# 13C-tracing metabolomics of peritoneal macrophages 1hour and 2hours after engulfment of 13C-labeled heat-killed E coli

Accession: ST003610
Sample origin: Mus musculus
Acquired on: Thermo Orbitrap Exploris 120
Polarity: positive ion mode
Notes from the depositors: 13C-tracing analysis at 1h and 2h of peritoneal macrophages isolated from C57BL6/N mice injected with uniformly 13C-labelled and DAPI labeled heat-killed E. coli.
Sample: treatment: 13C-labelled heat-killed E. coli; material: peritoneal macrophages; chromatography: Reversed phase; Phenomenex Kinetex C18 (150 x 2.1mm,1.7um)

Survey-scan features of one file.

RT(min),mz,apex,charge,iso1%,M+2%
3.69,378.822,6.0e4,-,-,-
3.69,107.967,6.0e4,-,-,-
3.69,480.841,5.7e4,-,-,-
3.69,770.851,5.7e4,-,-,-
3.70,122.097,1.2e6,1,10,-
3.70,216.923,1.0e6,-,-,-
3.70,116.144,7.7e5,-,-,-
3.70,176.143,6.6e5,1,14,-
3.70,352.898,3.4e5,-,-,-
3.70,774.541,3.4e5,1,44,12
3.70,566.889,2.8e5,-,-,-
3.70,488.873,2.6e5,-,-,-
3.70,164.143,2.3e5,-,-,-
3.70,473.318,2.1e5,1,35,-
3.70,229.137,2.0e5,-,-,-
3.70,409.272,2.0e5,-,-,-
3.70,422.882,1.5e5,-,-,-
3.70,634.877,1.4e5,-,-,-
3.70,909.547,1.4e5,1,38,-
3.70,818.568,1.3e5,1,55,-
3.70,223.180,1.3e5,-,-,-
3.70,796.523,1.3e5,1,62,-
3.70,410.856,1.2e5,-,-,-
3.70,624.848,1.2e5,-,-,-
3.70,202.159,1.1e5,-,-,-
3.70,764.575,1.1e5,-,-,-
3.70,702.864,1.0e5,-,-,-
3.70,108.081,1.0e5,-,-,-
3.70,748.528,1.0e5,1,44,-
3.70,456.839,9.8e4,-,-,-
3.70,178.159,9.5e4,-,-,-
3.70,541.356,8.7e4,-,-,-
3.70,780.590,7.7e4,-,-,-
3.70,167.118,7.1e4,-,-,-
3.70,546.831,6.6e4,-,-,-
3.70,178.123,6.4e4,-,-,-
3.70,378.900,5.8e4,-,-,-
3.70,747.523,5.3e4,-,-,-
3.70,721.507,5.3e4,-,-,-
3.70,213.142,9.9e5,1,11,-
3.70,136.112,2.8e5,-,-,-
3.70,242.925,1.7e5,-,-,-
3.70,148.112,1.4e5,-,-,-
3.70,174.128,1.4e5,-,-,-
3.70,876.571,1.2e5,1,46,-
3.70,194.118,1.2e5,-,-,-
3.70,412.853,8.1e4,-,-,-
3.70,861.531,7.7e4,-,-,-
3.70,342.869,7.2e4,-,-,-
3.70,772.586,6.4e4,-,-,-
3.70,190.159,6.4e4,-,-,-
3.70,446.888,6.4e4,-,-,-
3.70,214.141,6.2e4,-,-,-
3.70,793.547,1.2e5,-,-,-
3.70,135.067,6.0e4,-,-,-
3.71,118.086,7.2e5,-,-,-
3.71,140.068,6.4e5,-,-,-
3.71,413.885,2.0e5,-,-,-
3.71,277.910,1.9e5,-,-,-
3.71,249.915,1.9e5,-,-,-
3.71,158.096,1.2e5,-,-,-
3.71,481.872,1.2e5,-,-,-
3.71,549.860,8.5e4,-,-,-
3.71,86.097,6.9e4,-,-,-
3.71,900.571,5.8e4,-,-,-
3.71,810.602,1.1e6,1,48,19
3.71,90.507,8.2e5,-,-,-
3.71,832.584,5.2e5,1,47,-
3.71,813.685,4.1e5,-,-,-
3.71,806.569,3.6e5,-,-,-
3.71,796.586,3.3e5,1,54,-
3.71,784.585,3.1e5,-,-,-
3.71,780.552,2.9e5,1,50,-
3.71,756.552,2.9e5,1,49,-
3.71,345.898,2.6e5,-,-,-
3.71,222.954,2.0e5,-,-,-
3.71,78.175,1.9e5,-,-,-
3.71,100.112,1.8e5,-,-,-
3.71,317.903,1.7e5,-,-,-
3.71,792.590,1.4e5,1,47,-
3.71,304.300,1.4e5,-,-,-
3.71,701.410,1.3e5,-,-,-
3.71,718.539,1.3e5,-,-,-
3.71,835.667,1.3e5,1,55,-
3.71,230.248,1.3e5,-,-,-
3.71,746.571,1.1e5,-,-,-
3.71,835.605,1.1e5,1,68,-
3.71,87.401,1.0e5,-,-,-
3.71,767.572,1.0e5,-,-,-
3.71,504.343,9.5e4,-,-,-
3.71,720.555,9.0e4,-,-,-
3.71,726.543,8.4e4,-,-,-
3.71,904.592,7.9e4,-,-,-
3.71,811.530,7.2e4,-,-,-
3.71,744.591,6.7e4,-,-,-
3.71,784.512,6.6e4,-,-,-
3.71,856.584,6.5e4,-,-,-
3.72,244.181,1.2e6,1,13,-
3.72,216.150,9.4e5,-,-,-
3.72,752.559,9.4e5,1,44,14
